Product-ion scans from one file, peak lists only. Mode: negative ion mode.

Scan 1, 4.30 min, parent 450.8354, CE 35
strong (>30%): 330.777
medium (5-30%): 352.802
weak (<5%): 247.823

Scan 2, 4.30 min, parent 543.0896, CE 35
strong (>30%): 259.992 281.981 361.953
weak (<5%): 199.002 199.016 215.085 261.000 261.026 282.927 282.952 362.864

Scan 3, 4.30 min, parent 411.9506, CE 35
strong (>30%): 331.895
medium (5-30%): 332.884

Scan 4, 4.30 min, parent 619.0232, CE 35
strong (>30%): 520.971 521.892
weak (<5%): 379.954

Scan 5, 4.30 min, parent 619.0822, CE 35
strong (>30%): 520.961 521.893

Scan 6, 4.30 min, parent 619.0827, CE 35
strong (>30%): 520.950 521.882

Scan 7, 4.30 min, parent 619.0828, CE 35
strong (>30%): 520.980 521.910

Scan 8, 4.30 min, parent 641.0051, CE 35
strong (>30%): 543.035
medium (5-30%): 543.885 544.038
weak (<5%): 379.957 521.903 542.664 542.825

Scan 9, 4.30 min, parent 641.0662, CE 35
strong (>30%): 542.965
medium (5-30%): 543.868

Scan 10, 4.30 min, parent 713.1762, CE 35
strong (>30%): 348.070
medium (5-30%): 349.073 421.065 614.703
weak (<5%): 320.107 422.069 644.933

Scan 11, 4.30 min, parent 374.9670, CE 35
strong (>30%): 255.005
medium (5-30%): 254.880 256.009
weak (<5%): 276.848 294.877

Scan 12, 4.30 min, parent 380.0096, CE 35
strong (>30%): 260.048 282.032
medium (5-30%): 283.036
weak (<5%): 198.918 261.052 300.046 361.996

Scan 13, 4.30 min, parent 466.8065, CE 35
strong (>30%): 368.827
weak (<5%): 330.870 346.843 367.818 369.830 448.786

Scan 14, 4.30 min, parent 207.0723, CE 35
strong (>30%): 161.062
medium (5-30%): 163.093
weak (<5%): 83.022 96.970 101.035 105.066 127.053 143.049 145.945 162.065 163.863 164.088 189.005 189.074

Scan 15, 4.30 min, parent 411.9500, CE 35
strong (>30%): 331.984
medium (5-30%): 332.987

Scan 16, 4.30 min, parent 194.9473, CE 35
strong (>30%): 96.940

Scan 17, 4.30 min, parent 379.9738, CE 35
strong (>30%): 260.023 282.005
medium (5-30%): 261.026 283.008
weak (<5%): 198.898 260.873 300.017 361.962

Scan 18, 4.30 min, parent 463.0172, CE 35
strong (>30%): 286.984 294.974
medium (5-30%): 167.035 232.874 287.987 312.831 343.067
weak (<5%): 175.024 178.963 232.973 344.070 361.044 365.048 444.082

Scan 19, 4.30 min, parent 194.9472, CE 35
strong (>30%): 96.917

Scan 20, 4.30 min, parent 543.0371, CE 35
strong (>30%): 260.023 282.005 361.962
medium (5-30%): 199.006 261.026 283.008
weak (<5%): 180.066 215.001 362.965

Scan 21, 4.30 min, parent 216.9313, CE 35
strong (>30%): 96.901

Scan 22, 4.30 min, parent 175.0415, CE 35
strong (>30%): 115.014
medium (5-30%): 59.019 71.020 85.037 87.016 113.035
weak (<5%): 72.999 73.036 99.018 101.033 116.018 127.015

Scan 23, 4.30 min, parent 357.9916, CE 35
strong (>30%): 260.023
medium (5-30%): 261.026
weak (<5%): 176.916

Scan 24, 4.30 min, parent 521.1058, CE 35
strong (>30%): 260.050
medium (5-30%): 261.053 340.014
weak (<5%): 341.017 401.994 422.756 423.978

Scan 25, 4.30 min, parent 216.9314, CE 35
strong (>30%): 96.915

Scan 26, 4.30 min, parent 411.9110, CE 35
strong (>30%): 331.953
medium (5-30%): 332.955

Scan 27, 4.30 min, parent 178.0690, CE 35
strong (>30%): 133.999

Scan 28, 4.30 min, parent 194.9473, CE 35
strong (>30%): 96.911

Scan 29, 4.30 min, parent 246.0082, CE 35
strong (>30%): 166.056
medium (5-30%): 167.050
weak (<5%): 164.032 167.031

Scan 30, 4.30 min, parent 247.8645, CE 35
strong (>30%): 168.878

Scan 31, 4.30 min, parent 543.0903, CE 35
strong (>30%): 260.050 282.034 361.998
medium (5-30%): 199.028 261.054 283.038
weak (<5%): 180.086 215.025 363.002 423.978

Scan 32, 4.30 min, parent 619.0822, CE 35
strong (>30%): 521.104
medium (5-30%): 260.050 521.954 522.107
weak (<5%): 340.014 358.026 380.010 520.732

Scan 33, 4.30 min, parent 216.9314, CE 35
strong (>30%): 96.874

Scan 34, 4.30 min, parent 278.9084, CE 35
strong (>30%): 232.814

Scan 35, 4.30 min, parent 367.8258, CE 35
strong (>30%): 270.816 287.799

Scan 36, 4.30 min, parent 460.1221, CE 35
strong (>30%): 418.110
medium (5-30%): 232.874 307.067 338.088 340.067 419.113 441.960 442.955
weak (<5%): 216.909 218.103 218.904 234.870 247.838 362.813

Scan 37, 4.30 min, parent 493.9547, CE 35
strong (>30%): 395.976
medium (5-30%): 396.979
weak (<5%): 242.967 255.008 307.033 312.863 313.974 413.782 413.989 415.100

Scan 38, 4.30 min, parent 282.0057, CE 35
strong (>30%): 187.007
medium (5-30%): 112.001 134.061 202.048 218.043 236.000 236.984 263.995
weak (<5%): 72.009 174.053 175.963 188.010 208.989 215.002

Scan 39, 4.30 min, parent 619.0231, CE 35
strong (>30%): 521.053
medium (5-30%): 260.022 521.903 522.056
weak (<5%): 339.979 357.990 379.972

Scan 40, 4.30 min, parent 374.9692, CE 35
strong (>30%): 254.945
weak (<5%): 256.006 276.809

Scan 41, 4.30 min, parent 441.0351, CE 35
strong (>30%): 232.874 312.831 342.983 343.066 360.921 424.099
medium (5-30%): 227.997 294.974 299.063 301.056 308.952 312.984 343.810 343.982

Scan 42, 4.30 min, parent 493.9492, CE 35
strong (>30%): 395.971
medium (5-30%): 242.962 313.969 396.974
weak (<5%): 255.003 307.028 312.858 331.981 413.984 415.095

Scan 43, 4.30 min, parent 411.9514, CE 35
strong (>30%): 331.937
weak (<5%): 332.894 332.910

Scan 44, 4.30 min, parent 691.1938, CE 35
strong (>30%): 326.088
medium (5-30%): 327.091 364.035 365.049 540.067 592.722 593.134
weak (<5%): 321.059 422.717 484.935 521.995 528.011 548.675 549.962

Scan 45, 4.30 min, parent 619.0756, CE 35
strong (>30%): 521.097
medium (5-30%): 260.043 521.948 522.100
weak (<5%): 340.007 358.020

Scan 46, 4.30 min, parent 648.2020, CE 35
strong (>30%): 630.189
medium (5-30%): 612.179 613.181 631.192
weak (<5%): 400.099 527.681 550.117 550.673 567.673 586.163

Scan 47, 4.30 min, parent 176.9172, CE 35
strong (>30%): 96.960
medium (5-30%): 116.007 134.061
weak (<5%): 115.003 117.007

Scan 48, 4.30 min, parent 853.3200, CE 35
strong (>30%): 383.155 689.250
medium (5-30%): 384.159 479.176 491.176 527.196 543.192 569.208 673.255 690.253 691.265 692.268 707.258 755.909

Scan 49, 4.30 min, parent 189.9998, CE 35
strong (>30%): 80.972 110.035
medium (5-30%): 79.965 109.039 111.019 126.031
weak (<5%): 81.960 111.038 129.031 144.936 146.074 146.952 162.908 173.025

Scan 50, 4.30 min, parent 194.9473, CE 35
strong (>30%): 96.925
medium (5-30%): 150.005

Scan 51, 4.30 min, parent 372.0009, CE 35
strong (>30%): 282.005
medium (5-30%): 283.008
weak (<5%): 282.059 300.003 315.981 326.957 346.089 353.935

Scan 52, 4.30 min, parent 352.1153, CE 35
strong (>30%): 334.104
medium (5-30%): 317.078 335.107
weak (<5%): 318.081

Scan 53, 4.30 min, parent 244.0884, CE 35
strong (>30%): 164.123
medium (5-30%): 79.964 165.127 179.899
weak (<5%): 80.972 110.002 186.016

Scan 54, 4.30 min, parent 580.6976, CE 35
strong (>30%): 482.728
weak (<5%): 384.761 481.721 483.738

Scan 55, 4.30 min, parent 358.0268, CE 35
strong (>30%): 259.964
medium (5-30%): 261.027
weak (<5%): 261.018

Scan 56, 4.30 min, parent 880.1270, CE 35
strong (>30%): 782.148
medium (5-30%): 521.095 783.000 783.151 800.076 801.079
weak (<5%): 522.097 601.059 619.071 698.952

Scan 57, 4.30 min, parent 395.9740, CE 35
strong (>30%): 316.009
medium (5-30%): 207.941 260.046 317.012 322.950 332.005
weak (<5%): 152.930 216.898 287.905 296.002 340.962 350.947 377.961 378.015

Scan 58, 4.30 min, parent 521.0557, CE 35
strong (>30%): 260.023
medium (5-30%): 261.026 339.979 422.715
weak (<5%): 340.982 401.954 423.936 441.900

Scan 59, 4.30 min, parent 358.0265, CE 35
strong (>30%): 260.048
medium (5-30%): 261.052
weak (<5%): 176.934

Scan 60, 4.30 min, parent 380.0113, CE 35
strong (>30%): 259.997 281.996
weak (<5%): 260.944 260.988 282.940 283.031 299.968 299.994

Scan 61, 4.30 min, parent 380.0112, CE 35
strong (>30%): 260.032 281.979
medium (5-30%): 260.998
weak (<5%): 282.946 283.020 299.980 300.009

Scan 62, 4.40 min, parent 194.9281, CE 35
strong (>30%): 97.041
weak (<5%): 150.003

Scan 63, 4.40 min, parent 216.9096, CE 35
strong (>30%): 96.908
weak (<5%): 137.063

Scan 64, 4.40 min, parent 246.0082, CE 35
strong (>30%): 164.031 167.031 167.050
medium (5-30%): 79.956 123.006 182.041 227.098 227.112
weak (<5%): 96.958 123.031 124.038 165.035 182.052 228.102

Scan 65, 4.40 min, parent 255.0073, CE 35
strong (>30%): 174.999
medium (5-30%): 173.004
weak (<5%): 99.016 99.040 129.088 175.934 175.958

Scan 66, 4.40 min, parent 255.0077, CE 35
strong (>30%): 174.982
medium (5-30%): 173.050
weak (<5%): 99.075 99.113 175.940 175.954

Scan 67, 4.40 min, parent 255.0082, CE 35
strong (>30%): 174.968
medium (5-30%): 173.031
weak (<5%): 98.974 99.033 111.075 175.914 175.949

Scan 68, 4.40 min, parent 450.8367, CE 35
strong (>30%): 330.849
medium (5-30%): 352.862
weak (<5%): 331.786

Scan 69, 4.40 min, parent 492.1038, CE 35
strong (>30%): 394.135
medium (5-30%): 175.024 216.909 230.012 323.908 394.774 395.138 411.847 412.012
weak (<5%): 325.903 393.998 412.761 413.009 425.004

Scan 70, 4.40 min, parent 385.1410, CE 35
strong (>30%): 298.049 304.799
weak (<5%): 299.055 299.077 305.803 321.828

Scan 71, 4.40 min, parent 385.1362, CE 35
strong (>30%): 298.095
medium (5-30%): 299.098 304.830
weak (<5%): 321.841 322.842

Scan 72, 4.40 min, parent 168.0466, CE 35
strong (>30%): 124.052
medium (5-30%): 67.025 100.013
weak (<5%): 123.068 125.055 150.034 151.065

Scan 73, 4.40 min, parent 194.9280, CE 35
strong (>30%): 96.923

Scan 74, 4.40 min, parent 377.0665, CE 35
strong (>30%): 232.874 254.856 256.851 279.098 332.926 333.806
medium (5-30%): 168.889 175.024 258.044 303.072 332.799 332.979 350.020 359.098

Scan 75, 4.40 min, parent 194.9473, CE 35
strong (>30%): 96.979

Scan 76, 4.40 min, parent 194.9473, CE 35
strong (>30%): 96.949

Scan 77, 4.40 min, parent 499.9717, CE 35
strong (>30%): 380.010 401.994
medium (5-30%): 216.932 381.013 402.772 402.997
weak (<5%): 260.050 380.860 400.772 401.772 401.909 419.775 419.918 419.959

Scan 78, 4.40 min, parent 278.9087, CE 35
strong (>30%): 232.876

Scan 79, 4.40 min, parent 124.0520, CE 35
strong (>30%): 67.025 68.020 96.054
medium (5-30%): 69.040 95.022
weak (<5%): 80.058 82.037 94.038 97.038 97.057 105.945 106.039

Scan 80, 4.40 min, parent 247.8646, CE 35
strong (>30%): 168.827
weak (<5%): 167.973

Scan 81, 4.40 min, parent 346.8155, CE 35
strong (>30%): 248.819
medium (5-30%): 328.753

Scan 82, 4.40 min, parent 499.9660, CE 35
strong (>30%): 380.004 401.988
medium (5-30%): 216.926 381.008 402.767 402.991
weak (<5%): 260.044 282.029 380.855 400.767 401.767 419.770 419.953

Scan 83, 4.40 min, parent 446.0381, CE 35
strong (>30%): 326.088
medium (5-30%): 175.025 260.873 269.067 271.014 301.056 327.091 347.934 348.069 366.098 377.797 387.025 415.088 416.091

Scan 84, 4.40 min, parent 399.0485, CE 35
strong (>30%): 279.098
medium (5-30%): 171.006 280.102 354.017 380.891 381.037
weak (<5%): 145.061 232.874 254.856 304.965 319.937 327.920 328.928 380.992

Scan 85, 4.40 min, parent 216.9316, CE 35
strong (>30%): 97.027

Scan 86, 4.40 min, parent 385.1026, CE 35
strong (>30%): 298.069
medium (5-30%): 299.073 304.804
weak (<5%): 321.814 322.815

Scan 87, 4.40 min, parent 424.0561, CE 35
strong (>30%): 253.046 260.873 271.057 326.088 378.015
medium (5-30%): 254.856 283.010 312.831 326.933 361.799 386.079 406.124 406.743 406.890

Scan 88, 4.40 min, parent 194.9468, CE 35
strong (>30%): 96.969
weak (<5%): 150.070

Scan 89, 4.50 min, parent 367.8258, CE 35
strong (>30%): 270.805 287.795
weak (<5%): 268.892 269.987 270.118 288.804 288.824 350.846 350.870

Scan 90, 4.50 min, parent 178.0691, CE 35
strong (>30%): 133.960
weak (<5%): 135.028 135.053

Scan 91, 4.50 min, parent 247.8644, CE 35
strong (>30%): 168.815
medium (5-30%): 167.890
weak (<5%): 166.879
